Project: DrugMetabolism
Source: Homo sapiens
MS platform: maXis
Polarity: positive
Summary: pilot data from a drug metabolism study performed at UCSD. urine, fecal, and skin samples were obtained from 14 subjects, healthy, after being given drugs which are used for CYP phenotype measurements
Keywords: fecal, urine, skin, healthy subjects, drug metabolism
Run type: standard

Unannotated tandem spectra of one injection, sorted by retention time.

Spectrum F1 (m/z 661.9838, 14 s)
659.986:100.0
622.020:14.2
613.867:5.4
509.256:4.8
476.889:5.6
449.126:4.7
446.016:4.7
389.959:4.7
378.060:4.7
348.963:4.7
333.942:5.6
314.936:4.8
309.957:4.6
90.976:7.2

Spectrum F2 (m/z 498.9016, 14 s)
462.816:10.7
417.816:10.0
390.846:11.4
365.107:95.0
344.912:21.1
337.946:10.4
268.918:12.0
227.947:16.4
226.953:100.0
200.958:16.7
158.967:37.5
126.055:18.4
120.003:11.7
90.977:30.8

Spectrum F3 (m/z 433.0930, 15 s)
372.853:7.0
366.110:17.4
365.105:100.0
347.896:4.9
327.927:5.6
267.041:4.8
265.024:6.5
252.965:4.8
203.054:14.7
189.010:5.1
185.044:10.8
172.069:8.1
135.003:5.4
81.953:5.9

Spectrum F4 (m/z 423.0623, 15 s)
421.127:4.0
367.119:8.2
366.101:4.8
365.109:100.0
291.044:3.7
258.944:6.1
243.025:8.4
203.054:18.7
201.015:4.7
185.045:15.0
185.019:4.2
183.010:5.0
158.996:7.8
150.012:5.0

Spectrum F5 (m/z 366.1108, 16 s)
366.111:70.1
204.054:11.4
203.053:100.0
187.070:5.5
185.042:41.7

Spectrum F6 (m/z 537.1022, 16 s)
427.075:8.4
385.010:7.9
371.093:7.4
366.110:24.3
365.110:100.0
360.929:15.6
358.880:13.5
351.022:8.2
337.032:8.2
336.913:9.2
216.968:7.4
212.942:9.2
194.989:7.9
145.050:7.4

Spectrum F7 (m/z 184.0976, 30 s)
184.098:94.6
166.084:12.1
165.031:13.1
159.968:40.1
141.958:100.0
138.894:5.4
137.084:8.4
131.975:17.5
126.092:9.8
123.064:11.8
106.939:12.8
99.968:11.5
97.967:21.5

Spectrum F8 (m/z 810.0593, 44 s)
645.032:6.8
644.008:20.2
583.007:3.1
546.476:3.5
537.955:3.1
211.025:6.6
190.044:11.3
189.040:100.0

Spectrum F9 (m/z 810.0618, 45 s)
748.913:3.9
645.044:6.2
644.009:15.1
643.944:4.3
492.997:3.8
478.915:4.0
476.051:3.8
355.097:4.4
211.024:7.4
207.054:4.4
190.044:13.2
189.039:100.0
189.007:7.5
187.055:3.7

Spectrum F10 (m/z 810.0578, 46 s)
702.967:6.3
646.820:6.7
644.802:5.9
643.995:15.2
620.905:4.8
606.938:6.3
586.957:6.1
570.966:5.6
551.873:6.3
468.906:4.8
455.058:5.9
211.018:12.8
190.042:8.7
189.040:100.0

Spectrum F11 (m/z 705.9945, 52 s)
646.021:5.8
645.015:24.6
644.010:100.0
643.915:3.6
642.952:5.4
602.013:3.9
559.149:3.9
440.880:3.4

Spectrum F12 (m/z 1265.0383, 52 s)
1115.005:4.3
1072.657:3.9
1062.108:3.7
1027.630:4.7
817.555:4.3
645.184:3.1
645.145:3.1
645.040:14.5
645.011:16.9
644.883:4.0
644.782:4.3
644.013:100.0

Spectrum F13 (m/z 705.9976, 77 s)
645.010:26.0
644.010:100.0
643.899:4.1
486.855:3.7
83.021:3.1

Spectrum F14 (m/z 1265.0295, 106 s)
1225.322:8.2
1200.507:7.1
1169.087:5.5
1139.002:6.6
1123.816:6.9
891.601:7.5
827.604:6.0
780.618:7.7
647.009:5.5
645.991:8.0
644.982:16.6
644.012:100.0
643.926:11.3
140.069:5.5

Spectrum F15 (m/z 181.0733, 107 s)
181.074:100.0
159.958:2.9
156.098:2.1
154.086:6.0
141.959:16.4
124.052:12.6
113.060:2.7

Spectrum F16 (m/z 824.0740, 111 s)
821.081:9.4
705.971:5.0
701.052:7.6
685.740:4.4
645.009:31.5
644.011:100.0
642.724:8.6
599.890:10.0
584.851:4.4
562.808:5.6
532.024:5.8
497.063:5.6
401.019:6.0
293.017:5.8

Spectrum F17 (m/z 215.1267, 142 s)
215.126:100.0
178.606:4.2

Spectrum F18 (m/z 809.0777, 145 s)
806.189:6.2
744.588:13.6
736.718:5.1
658.786:7.1
644.013:100.0
622.040:6.2
621.207:6.7
570.794:8.5
535.761:9.7
399.965:6.9
338.839:6.9
294.886:7.4
236.930:5.3
186.044:8.0

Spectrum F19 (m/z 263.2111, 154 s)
263.212:35.3
261.204:100.0
202.135:5.0
201.131:6.5
200.116:7.8
199.113:6.0
157.065:3.1
133.066:3.3

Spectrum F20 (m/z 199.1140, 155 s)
199.113:100.0
170.074:9.5
159.081:19.2
158.966:5.5
157.168:4.0
157.063:29.2
138.065:4.7
133.063:8.0
130.965:6.5
115.056:5.2
101.941:7.5
84.962:9.7

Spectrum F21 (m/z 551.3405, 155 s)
261.206:17.3
259.189:12.7
258.187:100.0
199.113:4.1

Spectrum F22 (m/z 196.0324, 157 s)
196.036:100.0
181.004:1.8
180.016:2.3
177.032:2.3
167.019:2.0
164.057:11.4
163.050:18.6
163.015:1.7
162.986:2.0
148.065:4.3
137.093:2.5
135.044:2.0
133.040:3.6
118.051:1.9

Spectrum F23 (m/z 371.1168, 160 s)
371.121:100.0
313.141:71.8
312.131:16.9
311.088:6.5
299.125:24.9
298.121:76.1
298.065:7.8
297.106:7.1
290.692:9.6
267.135:11.4
266.135:7.3
188.928:13.9
114.993:7.6
110.035:6.7

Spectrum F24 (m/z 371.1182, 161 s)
371.120:100.0
358.006:7.5
344.105:14.6
336.945:8.9
313.144:24.9
312.131:9.5
310.844:7.9
299.121:17.8
298.182:7.9
298.120:66.8
297.141:9.3
282.126:7.5
280.103:7.9
82.946:8.1

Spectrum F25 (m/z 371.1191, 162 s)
371.119:100.0
341.144:5.6
332.060:9.4
314.150:10.3
313.146:39.6
312.131:13.9
299.123:23.7
298.118:61.5
280.104:8.0
279.988:5.8
278.097:5.2
250.912:5.8
235.088:6.7
219.897:5.2

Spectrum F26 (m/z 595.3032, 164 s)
440.780:4.7
438.913:4.4
438.824:4.5
432.856:4.7
409.893:5.1
328.900:4.7
326.853:4.7
326.821:5.1
310.088:4.4
301.178:15.8
300.166:9.5
299.158:42.6
298.156:100.0
226.018:4.5

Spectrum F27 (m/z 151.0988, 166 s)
151.100:100.0
137.081:3.8
136.077:74.4
123.122:2.2
123.083:2.5
122.096:6.2
121.088:6.9
120.081:6.8
105.070:2.4

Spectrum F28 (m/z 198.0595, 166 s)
198.060:100.0
181.055:13.9
180.049:51.4
166.031:2.5
165.025:5.0
150.092:6.4

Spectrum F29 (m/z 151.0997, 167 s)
151.100:100.0
137.080:5.0
136.076:70.5
122.095:3.8
121.087:4.1
120.078:2.8

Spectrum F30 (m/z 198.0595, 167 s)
198.060:100.0
182.062:3.6
181.056:19.7
180.049:61.9
166.035:4.5
165.024:4.5
150.091:10.5
